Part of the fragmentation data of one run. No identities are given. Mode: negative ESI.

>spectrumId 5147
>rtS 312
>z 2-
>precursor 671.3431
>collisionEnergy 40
# peak_mz|Height (%)
96.008|11.2
98.023|4.8
109.840|3.1
113.034|5.8
127.050|8.9
128.033|4.5
130.086|3.4
135.635|3.2
170.625|3.3
221.340|16.9
226.156|5.0
353.331|4.0
365.196|5.9
417.401|3.8
454.246|4.3
474.051|4.2
609.942|4.0
649.329|7.6
653.830|6.6
654.320|4.8
662.340|30.1
662.837|14.0
671.345|100.0
1250.704|4.5
1269.890|4.1

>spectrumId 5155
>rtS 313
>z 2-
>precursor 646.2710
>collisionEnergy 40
# peak_mz|Height (%)
96.007|14.8
98.023|8.0
99.018|7.7
120.227|5.0
127.050|24.6
128.034|19.8
130.061|6.6
145.060|10.2
152.070|6.8
184.072|10.7
187.118|7.0
201.100|5.3
242.092|8.1
260.104|8.7
303.441|10.0
315.142|5.0
359.133|5.8
377.144|7.8
381.142|14.8
403.122|18.0
411.152|12.7
421.133|6.6
433.133|5.4
607.255|9.8
607.750|5.4
616.262|42.5
616.762|11.6
622.263|35.8
622.761|10.0
628.258|8.2
628.758|6.9
631.264|100.0
631.769|42.7
637.264|52.0
637.766|23.8
646.267|85.6

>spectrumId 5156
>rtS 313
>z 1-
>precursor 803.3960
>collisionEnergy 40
# peak_mz|Height (%)
64.964|9.7
67.062|9.6
78.958|10.4
79.082|11.3
82.029|11.2
127.049|52.9
128.034|84.5
141.066|52.7
185.055|40.7
218.765|33.1
218.791|62.4
220.161|10.8
375.082|10.5
377.731|10.0
560.243|11.4
790.891|13.3
803.400|100.0

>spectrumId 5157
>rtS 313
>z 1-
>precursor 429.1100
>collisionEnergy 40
# peak_mz|Height (%)
78.958|100.0
96.968|6.1
429.110|13.0

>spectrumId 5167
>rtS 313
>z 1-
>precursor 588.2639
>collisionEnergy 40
# peak_mz|Height (%)
78.958|58.2
88.039|37.9
96.009|20.2
128.034|15.8
130.060|22.8
146.918|14.4
155.082|15.7
180.080|14.4
180.102|18.5
185.918|17.7
206.142|18.0
223.108|23.5
312.159|26.4
588.263|100.0

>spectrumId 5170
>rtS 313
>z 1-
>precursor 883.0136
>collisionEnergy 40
# peak_mz|Height (%)
61.963|28.6
78.958|100.0
134.046|38.1
230.854|74.8
347.898|39.5
355.728|41.6
391.992|34.4
432.388|43.7
559.102|40.8
694.754|57.5
759.512|40.4
841.003|45.1

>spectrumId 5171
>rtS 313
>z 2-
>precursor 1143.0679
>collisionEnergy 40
# peak_mz|Height (%)
158.128|4.1
167.045|3.6
184.072|6.4
184.108|3.5
224.067|3.7
224.841|4.1
224.865|2.6
265.167|5.0
271.213|6.8
285.168|3.2
409.753|3.2
582.364|4.6
1099.045|7.9
1099.554|5.4
1111.808|3.4
1112.054|12.9
1112.536|18.5
1121.051|54.6
1121.546|56.5
1122.051|11.9
1134.062|16.0
1134.561|10.0
1143.066|100.0
1226.156|3.5
2261.953|3.5

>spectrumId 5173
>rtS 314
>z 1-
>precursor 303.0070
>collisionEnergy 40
# peak_mz|Height (%)
62.963|28.7
116.035|21.8
120.141|19.4
154.992|36.5
155.980|22.4
166.922|24.3
174.999|24.0
175.016|55.5
176.057|32.8
198.982|36.5
204.052|50.2
213.108|20.8
235.927|34.2
236.078|41.7
303.008|100.0

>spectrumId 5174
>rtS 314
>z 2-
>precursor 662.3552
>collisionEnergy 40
# peak_mz|Height (%)
96.008|9.5
112.286|7.4
127.050|12.3
128.034|13.0
180.101|12.2
210.094|6.0
217.683|61.1
217.709|23.7
264.085|7.6
324.790|6.8
418.017|7.8
599.300|7.0
639.836|60.2
640.336|31.0
640.851|7.9
662.364|100.0
884.956|7.6

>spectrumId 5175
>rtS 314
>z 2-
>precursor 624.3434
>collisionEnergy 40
# peak_mz|Height (%)
88.039|18.0
96.008|7.2
113.034|2.4
113.070|4.8
118.777|2.8
127.050|4.2
128.034|5.2
129.102|7.9
153.079|2.4
208.109|4.2
208.144|3.6
210.085|2.9
218.773|18.9
226.119|4.3
336.203|4.0
354.217|6.1
435.087|2.7
454.277|6.8
510.286|10.5
551.294|4.8
624.343|100.0

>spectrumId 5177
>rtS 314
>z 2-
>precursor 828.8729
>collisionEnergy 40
# peak_mz|Height (%)
119.048|7.4
123.154|2.6
124.039|4.0
127.050|8.4
128.034|4.8
134.045|7.0
137.034|3.9
141.065|3.0
144.112|10.5
146.060|3.9
154.061|18.5
166.061|4.0
167.045|2.8
180.077|3.0
184.072|3.1
203.082|2.6
217.877|29.1
226.278|3.0
303.454|3.4
456.201|3.2
483.631|2.8
511.998|5.6
784.366|5.8
784.840|4.0
806.857|31.8
807.361|15.6
819.411|5.3
819.900|3.4
828.871|100.0
957.054|3.0

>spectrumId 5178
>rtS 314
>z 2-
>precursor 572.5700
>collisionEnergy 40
# peak_mz|Height (%)
94.346|7.7
96.008|8.1
96.968|11.1
100.507|8.4
111.019|7.7
120.002|8.7
128.034|14.8
130.768|7.8
170.759|7.8
220.249|42.5
352.213|9.3
572.569|100.0
1008.528|10.4
1066.185|15.7
1131.296|9.1

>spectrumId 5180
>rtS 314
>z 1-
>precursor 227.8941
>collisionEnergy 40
# peak_mz|Height (%)
89.023|100.0
94.916|9.3
124.890|13.7
125.898|17.8
131.983|16.6
143.908|16.1
161.045|20.5
220.076|55.2

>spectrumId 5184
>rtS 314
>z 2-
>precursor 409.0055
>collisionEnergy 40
# peak_mz|Height (%)
64.179|6.5
64.781|6.6
71.013|12.8
78.958|100.0
80.095|7.4
82.001|6.6
88.039|18.9
115.002|22.6
132.030|10.3
139.482|7.2
186.124|16.8
292.167|36.3
293.147|8.2
293.172|10.1
294.156|14.8
303.430|8.3
303.464|11.0
340.065|8.5
418.590|8.5
739.057|8.1
746.364|7.7

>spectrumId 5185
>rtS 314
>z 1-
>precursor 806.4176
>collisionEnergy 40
# peak_mz|Height (%)
67.098|5.7
73.877|7.8
78.958|100.0
96.969|8.9
127.050|7.7
129.975|7.0
134.046|11.4
164.089|7.0
240.928|14.1
266.925|6.9
319.148|6.5
346.055|8.3
375.137|7.1
448.005|24.9
490.017|53.6
550.042|9.2
806.416|20.0

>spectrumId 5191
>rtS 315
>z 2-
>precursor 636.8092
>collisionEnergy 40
# peak_mz|Height (%)
88.038|9.0
96.008|20.7
98.023|10.5
99.018|5.5
113.034|4.5
116.070|4.0
125.034|4.3
127.049|12.2
128.034|6.4
130.060|4.1
145.060|10.5
151.086|7.5
169.096|4.7
184.071|4.6
195.077|13.9
219.864|12.8
222.123|6.0
225.170|10.1
240.133|5.6
282.195|20.0
300.204|13.8
354.176|9.0
381.137|8.2
382.142|4.0
412.156|4.7
605.283|5.8
605.781|5.2
614.284|5.2
614.788|6.1
621.277|8.1
627.286|12.5
627.803|31.9
628.303|17.7
628.804|3.9
636.806|100.0
911.365|5.9

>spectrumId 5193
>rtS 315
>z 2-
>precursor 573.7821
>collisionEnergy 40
# peak_mz|Height (%)
85.386|10.7
87.533|7.9
88.039|36.7
96.008|29.5
98.024|8.0
113.035|9.3
118.525|9.3
120.498|8.3
127.050|10.0
128.034|20.8
148.490|10.4
165.290|8.6
190.385|8.9
216.137|12.2
217.098|32.4
217.869|12.5
224.844|16.9
238.121|16.0
268.271|9.6
291.146|15.9
321.156|19.2
327.168|21.7
424.184|20.0
427.714|9.7
519.401|9.1
564.776|100.0
565.279|38.1
573.779|78.5
1134.826|9.8

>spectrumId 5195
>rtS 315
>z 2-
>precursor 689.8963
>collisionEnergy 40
# peak_mz|Height (%)
96.008|14.6
113.035|14.6
113.070|7.7
113.753|9.0
123.056|7.8
127.050|17.3
145.098|26.6
167.045|10.7
175.363|8.3
184.072|16.1
229.167|15.9
236.153|12.9
275.900|9.1
303.449|20.9
323.246|15.9
369.219|10.5
554.296|13.4
596.427|50.6
668.339|28.4
681.395|11.0
689.902|100.0
693.443|26.1
738.159|9.3
765.359|24.0

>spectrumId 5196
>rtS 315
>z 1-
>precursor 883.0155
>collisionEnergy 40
# peak_mz|Height (%)
78.958|97.5
134.045|35.4
224.834|81.7
230.854|76.9
247.858|38.4
284.900|41.0
308.870|34.7
391.990|68.4
841.012|100.0

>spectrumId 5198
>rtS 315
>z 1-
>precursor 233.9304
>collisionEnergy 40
# peak_mz|Height (%)
57.079|5.8
69.045|6.3
82.018|6.4
85.929|10.4
94.990|5.2
100.952|8.4
101.924|22.9
119.035|13.5
144.943|9.1
162.041|63.7
190.073|100.0
218.923|14.7
218.949|44.3

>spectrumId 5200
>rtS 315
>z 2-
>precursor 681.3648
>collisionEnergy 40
# peak_mz|Height (%)
96.008|10.6
113.035|4.1
113.071|7.2
116.070|2.9
120.546|2.3
127.050|6.7
128.035|3.3
129.102|3.3
165.103|2.5
166.099|3.3
174.830|2.1
208.109|6.4
208.145|3.6
212.138|3.0
221.490|9.2
225.135|11.8
225.173|2.9
226.119|7.2
243.147|8.6
251.152|2.9
286.789|2.2
304.591|2.1
330.472|2.2
354.218|4.8
405.178|4.9
437.251|2.7
454.281|6.4
469.279|3.1
551.298|3.0
671.841|4.9
672.357|5.7
672.853|4.8
681.371|100.0
722.361|3.9
767.858|2.4
1021.602|3.2

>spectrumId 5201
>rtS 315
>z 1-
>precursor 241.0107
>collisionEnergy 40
# peak_mz|Height (%)
68.994|49.5
92.995|21.7
104.953|32.6
130.991|45.1
137.001|19.6
150.915|18.9
154.992|34.4
157.009|30.4
158.986|13.0
177.016|15.1
182.896|19.2
183.911|11.2
184.912|33.9
192.989|15.0
194.116|11.7
196.984|88.5
197.002|14.8
217.757|100.0
220.984|35.9
221.007|15.9
241.014|61.0

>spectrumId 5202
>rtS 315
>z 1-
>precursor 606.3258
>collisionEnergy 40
# peak_mz|Height (%)
78.958|23.2
113.034|11.8
127.050|11.9
130.086|31.9
169.072|11.9
187.781|8.9
285.227|10.9
402.992|11.2
606.330|100.0

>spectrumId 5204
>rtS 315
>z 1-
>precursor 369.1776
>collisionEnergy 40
# peak_mz|Height (%)
50.943|11.3
65.072|10.3
78.957|12.4
88.039|50.7
127.050|36.8
161.022|12.8
176.058|18.8
177.061|19.1
204.052|77.4
205.055|100.0
224.849|25.3
271.865|12.9
337.099|14.1
369.178|71.4

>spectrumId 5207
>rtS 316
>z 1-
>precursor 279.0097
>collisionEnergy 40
# peak_mz|Height (%)
88.039|86.2
94.994|39.3
96.959|45.4
98.023|52.9
101.071|32.2
119.049|48.7
122.060|33.8
143.930|33.2
154.994|36.1
160.025|61.9
175.000|77.7
180.066|45.7
194.987|30.3
195.007|44.9
200.098|31.5
262.076|34.8
279.008|100.0

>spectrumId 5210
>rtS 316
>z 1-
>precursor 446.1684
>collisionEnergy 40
# peak_mz|Height (%)
78.958|56.7
128.034|43.8
146.044|36.4
290.708|20.1
302.235|19.2
320.927|21.4
446.163|100.0

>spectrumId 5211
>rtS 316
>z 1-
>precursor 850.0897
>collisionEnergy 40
# peak_mz|Height (%)
78.958|22.8
171.042|10.9
218.990|12.3
280.859|27.4
397.904|13.9
694.070|11.8
832.078|100.0

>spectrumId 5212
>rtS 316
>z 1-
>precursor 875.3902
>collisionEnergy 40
# peak_mz|Height (%)
93.045|54.9
96.009|41.8
98.024|42.1
110.024|41.7
113.035|31.3
127.051|33.8
577.891|30.7
813.351|76.8
824.286|36.3
857.389|100.0

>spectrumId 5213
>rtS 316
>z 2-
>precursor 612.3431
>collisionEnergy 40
# peak_mz|Height (%)
87.055|5.7
88.039|12.9
96.007|2.4
108.358|2.0
113.033|2.1
113.071|2.0
127.050|7.2
128.034|5.9
180.100|4.5
181.075|2.1
222.125|3.9
223.108|5.5
240.134|3.3
243.369|2.0
277.783|2.3
303.450|3.2
312.156|4.2
439.268|6.5
482.648|2.0
482.764|2.4
534.244|2.5
603.338|3.7
612.342|100.0
629.448|2.3
716.140|2.1
1081.841|2.2

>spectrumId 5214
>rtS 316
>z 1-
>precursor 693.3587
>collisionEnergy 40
# peak_mz|Height (%)
77.005|12.8
88.039|18.1
96.008|28.5
97.012|13.9
98.024|13.4
128.034|15.2
130.087|32.0
154.109|11.8
166.873|11.0
220.760|65.0
224.049|11.0
315.965|11.3
579.381|14.4
693.367|100.0

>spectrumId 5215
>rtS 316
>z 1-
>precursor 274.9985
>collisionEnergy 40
# peak_mz|Height (%)
68.995|33.6
94.993|76.8
99.004|34.5
135.005|50.0
163.001|49.1
181.897|60.4
184.877|32.5
190.995|44.7
203.082|34.4
204.911|33.0
206.897|50.3
224.829|38.6
224.853|73.0
229.872|36.8
231.009|40.0
274.998|100.0

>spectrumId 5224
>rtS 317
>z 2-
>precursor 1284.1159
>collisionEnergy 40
# peak_mz|Height (%)
196.061|3.1
198.124|2.9
201.135|4.9
222.125|3.4
240.135|3.9
272.173|2.8
279.146|19.2
293.127|2.7
297.156|27.7
298.159|3.0
311.195|3.8
324.169|4.7
366.189|8.2
408.211|10.0
419.242|22.3
420.244|4.5
517.240|3.1
646.298|33.6
647.305|8.2
1217.076|4.9
1225.565|8.6
1226.076|10.1
1226.581|5.6
1253.089|3.5
1253.598|3.0
1262.106|5.7
1262.609|5.8
1263.108|4.0
1266.104|11.6
1266.595|9.9
1267.110|4.2
1275.112|49.6
1275.613|51.6
1276.106|24.9
1276.615|4.5
1284.115|100.0

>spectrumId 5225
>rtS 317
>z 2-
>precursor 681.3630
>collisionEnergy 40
# peak_mz|Height (%)
96.008|100.0
98.023|35.2
113.034|38.9
116.070|45.9
127.050|48.1
128.034|30.8
155.081|34.2
208.109|47.3
225.135|60.6
226.119|43.5
226.157|47.6
237.589|33.3
243.146|69.7
303.460|38.7
316.219|29.0
354.215|55.9
405.176|87.5
454.278|30.4
458.355|30.4
508.617|33.5
639.856|27.9
672.854|39.9
736.483|34.3

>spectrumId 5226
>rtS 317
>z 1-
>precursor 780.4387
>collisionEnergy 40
# peak_mz|Height (%)
78.958|31.4
96.008|36.0
98.024|69.5
113.071|32.4
114.054|17.1
116.071|38.5
119.050|17.5
127.051|15.4
128.034|17.8
169.098|18.2
170.093|18.7
170.895|16.7
181.821|14.7
214.862|22.5
224.844|31.3
224.865|19.0
249.135|18.4
317.033|18.7
367.023|15.8
736.409|100.0
778.496|17.6

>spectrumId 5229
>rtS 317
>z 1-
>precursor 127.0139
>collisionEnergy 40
# peak_mz|Height (%)
83.049|9.0
85.028|5.8
86.024|7.2
99.008|6.1
127.013|100.0

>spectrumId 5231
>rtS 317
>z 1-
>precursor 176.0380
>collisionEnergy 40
# peak_mz|Height (%)
80.049|4.1
84.044|18.1
92.995|100.0
98.024|73.5
113.001|45.3
118.965|7.8
128.034|66.9
128.995|6.1
133.052|4.3
146.897|4.6
146.960|10.8
147.963|19.9
156.991|5.3
157.009|5.5
176.038|65.3

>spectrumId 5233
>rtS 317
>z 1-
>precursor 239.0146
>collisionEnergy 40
# peak_mz|Height (%)
52.062|6.9
56.063|8.1
72.992|7.6
79.957|7.1
102.956|54.9
103.919|11.8
114.999|12.9
119.049|9.3
135.005|31.5
135.043|15.1
154.993|7.8
155.011|17.0
163.039|29.2
165.903|6.7
169.058|7.6
171.011|61.2
175.018|18.0
181.050|100.0
181.898|36.6
183.912|55.3
198.984|16.4
218.987|8.3
239.016|62.7

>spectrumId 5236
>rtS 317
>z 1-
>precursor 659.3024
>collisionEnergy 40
# peak_mz|Height (%)
78.958|12.6
88.039|38.7
96.008|19.3
127.050|31.0
128.035|25.2
129.102|11.4
130.061|15.0
154.119|12.8
260.053|12.9
383.192|18.4
659.293|100.0

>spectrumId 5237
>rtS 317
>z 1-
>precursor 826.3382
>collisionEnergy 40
# peak_mz|Height (%)
78.958|95.6
129.916|43.8
224.845|97.0
241.295|44.7
346.147|51.6
456.069|64.0
599.437|52.7
612.392|53.8
720.278|60.8
764.302|76.6
826.342|100.0

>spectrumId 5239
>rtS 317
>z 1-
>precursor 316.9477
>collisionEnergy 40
# peak_mz|Height (%)
68.907|4.5
112.984|100.0
116.994|8.5
135.045|5.5
144.989|7.6
163.040|7.5
164.996|5.5
169.007|8.6
180.972|11.4
181.050|37.4
192.991|9.3
203.033|9.9
212.998|6.4
214.993|13.0
235.002|5.4
249.038|17.3

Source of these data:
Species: Edwardsiella tarda
Mass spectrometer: Agilent 6470A
Medium: M9 minimal medium
Time: 5 h
Strain: ATCC 15947
Material: Bacterial cells
Treatment: exogenous L-arginine
This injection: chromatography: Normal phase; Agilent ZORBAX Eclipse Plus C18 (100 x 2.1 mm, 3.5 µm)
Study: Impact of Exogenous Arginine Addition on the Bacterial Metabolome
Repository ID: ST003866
